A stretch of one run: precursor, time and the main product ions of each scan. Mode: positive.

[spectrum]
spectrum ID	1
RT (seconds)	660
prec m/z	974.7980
[226.9496,1.00]
[227.9564,0.07]
[294.9369,0.14]
[362.9230,0.29]
[363.9252,0.06]
[430.9041,0.34]
[431.9175,0.08]
[498.9045,0.05]
[566.8834,0.12]
[634.8771,0.08]

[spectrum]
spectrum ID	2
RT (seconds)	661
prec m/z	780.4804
[158.9537,0.04]
[226.9550,0.09]
[526.2565,0.91]
[527.2534,0.21]
[528.2425,0.08]
[528.2767,0.08]
[529.2686,0.03]
[645.5443,0.08]
[646.5423,0.03]
[780.4757,1.00]

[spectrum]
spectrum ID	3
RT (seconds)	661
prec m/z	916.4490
[158.9616,0.14]
[226.9486,0.32]
[526.2525,0.40]
[527.2584,0.16]
[780.3548,0.10]
[780.4651,1.00]
[781.4120,0.08]
[781.4758,0.60]
[782.4510,0.14]
[782.4861,0.20]

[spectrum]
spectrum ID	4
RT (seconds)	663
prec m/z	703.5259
[158.9639,0.20]
[226.8868,0.02]
[226.9506,0.76]
[227.9566,0.03]
[294.9378,0.05]
[335.1815,1.00]
[336.1830,0.19]
[337.1793,0.03]
[362.9278,0.07]
[703.5288,0.37]

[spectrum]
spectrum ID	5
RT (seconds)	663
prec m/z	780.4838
[216.9191,0.07]
[226.9481,0.08]
[526.1434,0.07]
[526.2581,0.84]
[527.2562,0.23]
[528.2556,0.06]
[645.5493,0.13]
[646.5499,0.06]
[777.5903,0.04]
[780.4787,1.00]

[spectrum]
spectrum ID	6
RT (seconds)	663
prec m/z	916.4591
[158.9510,0.09]
[158.9739,0.10]
[200.9411,0.11]
[226.9497,0.61]
[526.2542,0.43]
[527.2781,0.13]
[780.4794,1.00]
[781.4857,0.62]
[782.4677,0.23]
[851.6796,0.11]

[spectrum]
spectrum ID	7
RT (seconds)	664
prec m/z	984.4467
[158.9506,0.12]
[158.9705,0.12]
[226.9534,0.78]
[294.9348,0.13]
[780.2914,0.14]
[780.4924,1.00]
[781.4532,0.38]
[781.4988,0.51]
[782.4729,0.18]
[782.5186,0.16]

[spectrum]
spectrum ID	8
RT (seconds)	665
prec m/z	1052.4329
[158.9608,0.13]
[226.9529,0.85]
[294.9395,0.16]
[362.9220,0.17]
[430.9280,0.14]
[526.2570,0.11]
[780.3986,0.20]
[780.4910,1.00]
[781.4951,0.29]
[782.4876,0.14]

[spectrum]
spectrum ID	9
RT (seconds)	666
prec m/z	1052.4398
[226.9077,0.12]
[226.9504,0.48]
[362.9049,0.11]
[404.9045,0.10]
[430.9100,0.07]
[780.3526,0.10]
[780.4815,1.00]
[781.4763,0.39]
[782.4649,0.17]
[848.4786,0.10]

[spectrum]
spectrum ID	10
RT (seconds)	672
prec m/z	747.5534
[134.9904,0.06]
[135.0065,0.12]
[200.9527,0.34]
[226.9514,0.19]
[270.9810,0.12]
[333.1568,0.06]
[336.9261,0.11]
[379.2080,1.00]
[380.2066,0.25]
[747.5549,0.55]

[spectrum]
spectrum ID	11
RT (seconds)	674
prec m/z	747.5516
[134.9976,0.04]
[200.9494,0.16]
[226.9529,0.10]
[270.9379,0.04]
[270.9803,0.09]
[333.1688,0.03]
[379.2054,1.00]
[380.2119,0.22]
[381.2148,0.06]
[747.5550,0.50]

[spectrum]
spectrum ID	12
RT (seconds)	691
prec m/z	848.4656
[158.9637,0.09]
[226.9509,0.43]
[526.2575,0.25]
[780.3816,0.16]
[780.4748,1.00]
[781.3649,0.08]
[781.4767,0.39]
[782.4975,0.16]
[783.4567,0.08]
[783.4946,0.10]

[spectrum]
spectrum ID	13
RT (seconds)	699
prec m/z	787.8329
[158.9632,0.12]
[175.0260,0.09]
[176.0533,0.08]
[184.0751,0.18]
[226.9490,1.00]
[243.9133,0.09]
[243.9403,0.20]
[310.9922,0.08]
[407.2433,0.07]
[648.5600,0.15]

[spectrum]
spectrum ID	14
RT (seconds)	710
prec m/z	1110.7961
[226.9504,1.00]
[227.9594,0.20]
[294.9261,0.19]
[362.9269,0.64]
[430.9141,0.75]
[498.8953,0.31]
[566.8578,0.18]
[566.8937,0.37]
[702.8489,0.15]
[770.8589,0.17]

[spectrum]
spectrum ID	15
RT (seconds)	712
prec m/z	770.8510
[158.9625,0.14]
[226.9508,1.00]
[227.9543,0.05]
[270.9745,0.02]
[294.9120,0.02]
[294.9373,0.08]
[298.0226,0.02]
[362.9229,0.18]
[430.9093,0.06]
[526.2548,0.02]

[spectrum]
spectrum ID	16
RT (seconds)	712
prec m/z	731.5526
[158.9608,0.20]
[226.9496,0.58]
[317.2416,0.05]
[325.0330,0.05]
[363.2153,1.00]
[364.2212,0.24]
[365.2194,0.08]
[474.3652,0.05]
[729.4967,0.05]
[731.5554,0.27]

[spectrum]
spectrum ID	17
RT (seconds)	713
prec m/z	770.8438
[158.9637,0.19]
[226.8816,0.01]
[226.9494,1.00]
[227.9499,0.02]
[294.9329,0.07]
[362.9232,0.13]
[430.9084,0.04]
[498.8940,0.02]
[526.2611,0.01]
[768.4660,0.02]

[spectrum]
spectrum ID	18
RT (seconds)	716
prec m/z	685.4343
[158.9434,0.08]
[158.9608,0.11]
[226.9540,0.17]
[276.9556,0.05]
[319.1811,0.85]
[319.3293,0.05]
[320.1906,0.07]
[321.1973,0.05]
[347.0215,0.06]
[685.4280,1.00]

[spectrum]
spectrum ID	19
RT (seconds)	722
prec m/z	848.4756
[158.9636,0.18]
[226.9516,0.42]
[227.9401,0.07]
[270.9860,0.09]
[294.9279,0.08]
[526.2595,0.36]
[780.4855,1.00]
[781.4819,0.34]
[782.4509,0.09]
[782.4962,0.15]

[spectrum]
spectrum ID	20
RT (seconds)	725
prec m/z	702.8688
[158.9643,0.25]
[226.9520,1.00]
[227.9542,0.06]
[228.9606,0.01]
[294.9355,0.06]
[298.0341,0.01]
[362.9270,0.11]
[363.9225,0.02]
[430.9149,0.03]
[431.9166,0.02]

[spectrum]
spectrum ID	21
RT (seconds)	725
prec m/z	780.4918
[146.9857,0.10]
[158.9642,0.16]
[200.9372,0.11]
[200.9554,0.15]
[216.9289,0.10]
[226.9529,0.44]
[526.1675,0.09]
[526.2585,0.93]
[527.2617,0.35]
[780.4803,1.00]

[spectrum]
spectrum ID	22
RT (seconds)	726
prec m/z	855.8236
[158.9667,0.18]
[200.9545,0.20]
[226.9510,1.00]
[243.9413,0.21]
[294.9405,0.12]
[311.9265,0.11]
[362.9197,0.10]
[379.9126,0.24]
[430.9090,0.18]
[447.9102,0.11]

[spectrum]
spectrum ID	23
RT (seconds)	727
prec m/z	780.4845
[158.9655,0.07]
[200.9575,0.09]
[216.9222,0.09]
[226.9532,0.15]
[243.9444,0.05]
[524.2360,0.12]
[525.2588,0.06]
[526.2554,0.73]
[527.2568,0.22]
[780.4826,1.00]

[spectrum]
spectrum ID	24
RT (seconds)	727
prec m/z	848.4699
[158.9604,0.06]
[216.9318,0.07]
[226.9488,0.19]
[526.2062,0.08]
[526.2504,0.43]
[527.2383,0.08]
[780.4780,1.00]
[781.3477,0.08]
[781.4838,0.56]
[782.4755,0.12]

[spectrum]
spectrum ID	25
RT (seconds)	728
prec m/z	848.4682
[158.9685,0.06]
[200.9539,0.05]
[226.9509,0.14]
[243.9390,0.05]
[526.2429,0.20]
[527.2604,0.06]
[780.3098,0.05]
[780.4797,1.00]
[781.4844,0.38]
[782.4915,0.17]

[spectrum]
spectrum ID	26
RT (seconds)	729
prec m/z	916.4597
[200.9522,0.09]
[226.9495,0.16]
[243.9482,0.07]
[362.9325,0.08]
[526.2456,0.21]
[780.2568,0.07]
[780.4786,1.00]
[781.4863,0.39]
[782.4752,0.19]
[783.4941,0.07]

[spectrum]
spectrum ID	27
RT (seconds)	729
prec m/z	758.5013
[148.0038,0.97]
[184.0718,0.39]
[200.9532,0.26]
[226.9503,0.25]
[486.2640,1.00]
[487.2649,0.22]
[520.2413,0.21]
[526.2604,0.25]
[633.4821,0.22]
[755.4678,0.25]

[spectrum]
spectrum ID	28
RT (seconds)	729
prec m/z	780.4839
[200.9570,0.06]
[226.9514,0.04]
[524.2401,0.37]
[525.2397,0.12]
[526.1348,0.03]
[526.2570,0.67]
[527.2638,0.22]
[528.2250,0.04]
[528.2650,0.04]
[780.4826,1.00]

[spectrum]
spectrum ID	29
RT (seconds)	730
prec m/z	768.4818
[158.9616,0.07]
[226.9528,0.34]
[362.9267,0.04]
[430.9149,0.03]
[486.2694,0.04]
[526.2570,1.00]
[527.1955,0.05]
[527.2655,0.24]
[528.2567,0.11]
[768.4811,0.79]

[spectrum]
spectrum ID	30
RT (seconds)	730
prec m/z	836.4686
[226.9506,0.28]
[362.9261,0.14]
[430.9138,0.07]
[526.2512,0.31]
[527.2622,0.12]
[767.4656,0.06]
[768.4813,1.00]
[769.4955,0.36]
[770.4752,0.18]
[780.4332,0.07]

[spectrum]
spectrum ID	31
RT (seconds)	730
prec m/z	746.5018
[148.0050,0.93]
[184.0737,0.11]
[200.9500,0.27]
[336.9225,0.08]
[486.2640,1.00]
[487.2663,0.32]
[504.2565,0.11]
[544.2671,0.08]
[621.4920,0.08]
[746.5027,0.09]

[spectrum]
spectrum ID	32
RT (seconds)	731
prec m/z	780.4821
[148.0008,0.02]
[520.2684,0.02]
[524.2393,0.23]
[525.2444,0.08]
[526.1342,0.02]
[526.2574,0.52]
[527.2593,0.14]
[528.2546,0.03]
[778.4613,0.04]
[780.4820,1.00]

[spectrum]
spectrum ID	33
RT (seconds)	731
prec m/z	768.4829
[148.0046,0.07]
[226.9529,0.25]
[294.9384,0.05]
[362.9257,0.05]
[486.2645,0.09]
[526.2579,1.00]
[527.2565,0.33]
[528.2520,0.10]
[766.4720,0.09]
[768.4767,0.97]

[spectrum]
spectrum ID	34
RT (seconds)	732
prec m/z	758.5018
[148.0040,1.00]
[184.0734,0.26]
[486.2632,0.58]
[487.2697,0.15]
[520.2699,0.27]
[526.2578,0.18]
[527.2625,0.19]
[633.4872,0.17]
[755.4747,0.19]
[758.5008,0.14]

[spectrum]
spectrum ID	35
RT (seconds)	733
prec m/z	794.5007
[158.9626,0.31]
[200.9554,0.29]
[216.9225,0.12]
[226.9516,0.87]
[336.9229,0.13]
[362.9307,0.13]
[430.9131,0.15]
[526.2568,1.00]
[527.2603,0.34]
[794.5005,0.95]

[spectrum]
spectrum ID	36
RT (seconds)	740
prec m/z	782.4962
[146.9832,0.10]
[158.9635,0.09]
[184.0744,0.29]
[226.9501,0.22]
[310.9342,0.10]
[526.2569,1.00]
[527.2561,0.29]
[528.2631,0.08]
[780.4910,0.14]
[782.4968,0.52]

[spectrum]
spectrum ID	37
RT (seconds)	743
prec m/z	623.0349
[331.9534,0.25]
[393.9721,0.30]
[413.9769,0.15]
[415.9721,0.24]
[455.9917,0.28]
[475.9916,0.22]
[477.9851,0.36]
[540.0024,0.99]
[558.0128,0.40]
[623.0338,1.00]

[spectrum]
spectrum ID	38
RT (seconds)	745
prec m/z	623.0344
[331.9528,0.12]
[393.9637,0.24]
[415.9776,0.14]
[455.9835,0.23]
[475.9932,0.23]
[477.9915,0.43]
[540.0077,1.00]
[541.0163,0.13]
[558.0181,0.34]
[623.0344,0.81]

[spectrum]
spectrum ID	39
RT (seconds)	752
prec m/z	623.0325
[331.9547,0.12]
[393.9686,0.24]
[413.9773,0.18]
[415.9727,0.15]
[455.9877,0.22]
[475.9932,0.23]
[477.9907,0.38]
[540.0081,1.00]
[558.0168,0.31]
[623.0292,0.79]

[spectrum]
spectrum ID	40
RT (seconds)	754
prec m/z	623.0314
[393.9702,0.22]
[413.9793,0.19]
[415.9763,0.16]
[455.9891,0.22]
[475.9938,0.27]
[477.9912,0.44]
[540.0077,0.98]
[541.0078,0.16]
[558.0186,0.37]
[623.0320,1.00]

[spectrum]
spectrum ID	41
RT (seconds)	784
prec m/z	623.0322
[393.9714,0.24]
[413.9804,0.14]
[415.9751,0.11]
[455.9878,0.18]
[475.9943,0.22]
[477.9897,0.40]
[540.0062,1.00]
[541.0150,0.11]
[558.0187,0.32]
[623.0333,0.90]

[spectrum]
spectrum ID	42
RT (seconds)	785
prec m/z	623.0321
[331.9525,0.13]
[393.9702,0.22]
[413.9765,0.18]
[415.9746,0.14]
[455.9872,0.21]
[475.9944,0.22]
[477.9903,0.43]
[540.0060,1.00]
[558.0192,0.33]
[623.0321,0.92]

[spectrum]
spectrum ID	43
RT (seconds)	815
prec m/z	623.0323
[393.9678,0.22]
[413.9787,0.14]
[415.9735,0.16]
[455.9856,0.19]
[475.9944,0.26]
[477.9887,0.36]
[540.0063,1.00]
[541.0066,0.14]
[558.0176,0.31]
[623.0314,0.97]

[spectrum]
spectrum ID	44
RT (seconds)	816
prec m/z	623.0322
[393.9701,0.21]
[413.9774,0.14]
[415.9729,0.17]
[455.9878,0.20]
[475.9936,0.24]
[477.9883,0.38]
[540.0052,0.88]
[541.0034,0.13]
[558.0159,0.32]
[623.0313,1.00]

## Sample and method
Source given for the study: animalia
Acquired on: maXis
Preparation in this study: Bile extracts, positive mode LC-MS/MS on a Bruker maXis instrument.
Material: bile
Method: positive mode LC-MS/MS, maXis
Title: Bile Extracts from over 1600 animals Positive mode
